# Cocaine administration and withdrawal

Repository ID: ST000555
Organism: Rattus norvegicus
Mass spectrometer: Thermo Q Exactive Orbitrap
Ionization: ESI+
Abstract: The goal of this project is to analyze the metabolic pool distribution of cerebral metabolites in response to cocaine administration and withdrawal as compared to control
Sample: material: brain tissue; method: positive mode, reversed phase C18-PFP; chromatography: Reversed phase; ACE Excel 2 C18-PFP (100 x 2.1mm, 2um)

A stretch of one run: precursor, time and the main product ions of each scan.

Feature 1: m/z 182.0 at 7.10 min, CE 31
133.2 (55%); 134.1 (100%);
135.1 (42%); 136.2 (6%);
154.1 (3%); 162.1 (4%);
163.2 (17%); 163.9 (86%)

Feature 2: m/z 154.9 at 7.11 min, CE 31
93.1 (19%); 95.2 (11%);
99.1 (4%); 108.2 (5%);
109.1 (35%); 110.1 (12%);
111.1 (5%); 113.1 (6%);
123.0 (4%); 126.0 (8%);
127.1 (10%); 135.9 (100%);
137.1 (87%); 138.1 (5%)

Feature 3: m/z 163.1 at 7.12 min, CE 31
89.2 (28%); 101.0 (10%);
107.1 (100%); 117.1 (16%);
118.0 (6%); 119.1 (24%);
132.0 (16%); 134.0 (11%);
135.1 (9%); 136.0 (10%);
144.0 (7%); 145.0 (25%);
145.9 (95%); 147.2 (7%)

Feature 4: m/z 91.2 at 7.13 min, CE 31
73.1 (100%)

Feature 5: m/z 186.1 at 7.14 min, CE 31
77.1 (7%); 95.1 (10%);
104.0 (8%); 110.1 (26%);
120.0 (11%); 123.2 (9%);
139.1 (12%); 143.1 (16%);
149.2 (5%); 157.1 (8%);
167.1 (48%); 168.2 (17%);
169.1 (39%); 170.0 (100%)

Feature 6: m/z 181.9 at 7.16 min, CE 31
133.1 (47%); 134.1 (100%);
135.1 (41%); 136.2 (7%);
154.1 (3%); 162.0 (3%);
163.3 (18%); 164.0 (81%)

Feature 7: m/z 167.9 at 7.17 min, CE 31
105.1 (7%); 107.2 (15%);
111.2 (7%); 121.1 (55%);
122.1 (15%); 123.1 (19%);
125.1 (18%); 126.1 (7%);
138.3 (6%); 139.1 (34%);
140.1 (31%); 149.1 (84%);
150.0 (100%); 151.1 (23%)

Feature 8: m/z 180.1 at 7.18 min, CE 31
105.1 (8%); 123.1 (5%);
132.1 (8%); 133.1 (83%);
134.1 (64%); 135.1 (17%);
137.2 (4%); 145.2 (4%);
147.0 (10%); 151.0 (56%);
152.0 (18%); 161.2 (32%);
162.0 (94%); 163.1 (100%)

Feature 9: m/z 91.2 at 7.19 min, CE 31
73.1 (100%)

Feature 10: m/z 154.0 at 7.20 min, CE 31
93.2 (3%); 95.2 (6%);
107.1 (5%); 109.1 (6%);
121.1 (4%); 125.1 (7%);
135.2 (28%); 136.0 (100%)

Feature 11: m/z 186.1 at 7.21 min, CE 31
77.1 (7%); 95.0 (8%);
104.2 (9%); 110.1 (31%);
120.1 (12%); 123.2 (9%);
139.1 (14%); 140.1 (6%);
142.9 (19%); 157.2 (12%);
167.1 (51%); 168.2 (25%);
169.1 (44%); 170.0 (100%)

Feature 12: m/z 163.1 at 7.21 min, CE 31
89.1 (27%); 101.1 (8%);
107.1 (100%); 117.0 (12%);
119.1 (16%); 121.1 (4%);
132.0 (9%); 134.0 (6%);
135.0 (7%); 136.0 (5%);
144.0 (13%); 145.0 (21%);
145.9 (53%); 147.1 (5%)

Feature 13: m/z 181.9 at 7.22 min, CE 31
133.2 (43%); 134.1 (87%);
135.1 (35%); 136.2 (6%);
163.8 (100%)

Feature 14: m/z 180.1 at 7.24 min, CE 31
105.1 (8%); 120.2 (4%);
132.2 (10%); 133.1 (87%);
134.1 (81%); 135.1 (20%);
137.1 (6%); 147.0 (5%);
150.9 (54%); 152.0 (17%);
160.4 (5%); 161.2 (25%);
162.0 (84%); 163.0 (100%)

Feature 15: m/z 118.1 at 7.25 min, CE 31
59.1 (4%); 71.2 (8%);
72.1 (100%); 75.0 (23%);
90.1 (7%); 99.2 (4%);
100.1 (22%); 101.1 (12%);
118.2 (7%)

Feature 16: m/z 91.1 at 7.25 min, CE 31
72.4 (5%); 73.2 (100%)

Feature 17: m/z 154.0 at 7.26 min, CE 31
93.1 (3%); 95.1 (6%);
107.1 (7%); 109.2 (8%);
121.1 (4%); 125.0 (8%);
135.1 (26%); 136.0 (100%)

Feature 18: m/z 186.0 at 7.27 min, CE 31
77.1 (7%); 95.1 (9%);
104.1 (9%); 110.1 (22%);
120.0 (11%); 123.2 (6%);
139.1 (15%); 142.9 (21%);
151.1 (6%); 157.1 (9%);
167.0 (52%); 168.2 (21%);
169.0 (37%); 170.0 (100%)

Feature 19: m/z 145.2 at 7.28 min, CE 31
85.1 (48%); 98.2 (4%);
99.1 (25%); 102.0 (21%);
103.1 (6%); 126.2 (7%);
127.0 (100%)

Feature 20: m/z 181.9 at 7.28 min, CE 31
133.1 (47%); 134.1 (100%);
135.1 (39%); 136.2 (6%);
153.1 (4%); 154.2 (3%);
162.1 (4%); 163.3 (18%);
164.0 (77%)

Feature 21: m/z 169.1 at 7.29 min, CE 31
107.2 (9%); 109.2 (5%);
123.1 (18%); 140.3 (7%);
141.2 (57%); 150.3 (18%);
151.1 (100%); 152.2 (6%)

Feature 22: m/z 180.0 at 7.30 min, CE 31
105.0 (6%); 123.2 (4%);
132.2 (9%); 133.1 (75%);
134.1 (65%); 135.2 (14%);
137.2 (4%); 146.9 (9%);
150.9 (55%); 152.1 (16%);
160.5 (4%); 161.2 (28%);
162.0 (66%); 163.1 (100%)

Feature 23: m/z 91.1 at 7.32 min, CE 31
63.1 (3%); 72.1 (9%);
73.1 (100%)

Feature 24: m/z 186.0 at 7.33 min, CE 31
77.1 (6%); 95.1 (10%);
104.1 (8%); 110.1 (40%);
111.2 (8%); 120.0 (13%);
123.2 (13%); 139.1 (18%);
142.9 (20%); 157.1 (15%);
167.1 (65%); 168.2 (29%);
169.1 (54%); 170.1 (100%)

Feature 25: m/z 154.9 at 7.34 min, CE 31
93.2 (21%); 95.1 (11%);
97.2 (7%); 99.2 (4%);
108.1 (5%); 109.1 (39%);
110.1 (11%); 111.2 (7%);
113.1 (8%); 126.0 (9%);
127.1 (10%); 136.0 (90%);
137.1 (100%); 138.2 (5%)

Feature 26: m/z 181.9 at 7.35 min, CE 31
133.2 (46%); 134.1 (100%);
135.1 (41%); 136.1 (6%);
153.1 (4%); 162.1 (4%);
163.3 (20%); 164.0 (58%)

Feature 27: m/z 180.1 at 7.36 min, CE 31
105.1 (6%); 123.2 (3%);
132.1 (8%); 133.1 (75%);
134.1 (87%); 135.2 (19%);
137.2 (4%); 145.2 (4%);
147.1 (10%); 151.0 (39%);
152.2 (16%); 161.2 (20%);
162.0 (58%); 163.1 (100%)

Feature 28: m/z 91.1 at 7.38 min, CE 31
62.5 (5%); 72.1 (9%);
73.1 (100%)

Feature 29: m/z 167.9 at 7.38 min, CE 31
105.1 (8%); 107.1 (7%);
109.2 (4%); 121.0 (31%);
122.1 (11%); 123.2 (11%);
125.1 (9%); 126.1 (4%);
135.0 (4%); 139.1 (24%);
140.2 (21%); 149.0 (45%);
150.0 (100%); 151.1 (21%)

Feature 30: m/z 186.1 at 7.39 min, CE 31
77.1 (6%); 95.1 (11%);
104.1 (11%); 110.2 (40%);
120.1 (13%); 123.1 (14%);
139.1 (20%); 140.1 (8%);
143.0 (21%); 157.1 (15%);
167.1 (70%); 168.3 (34%);
169.1 (66%); 170.0 (100%)
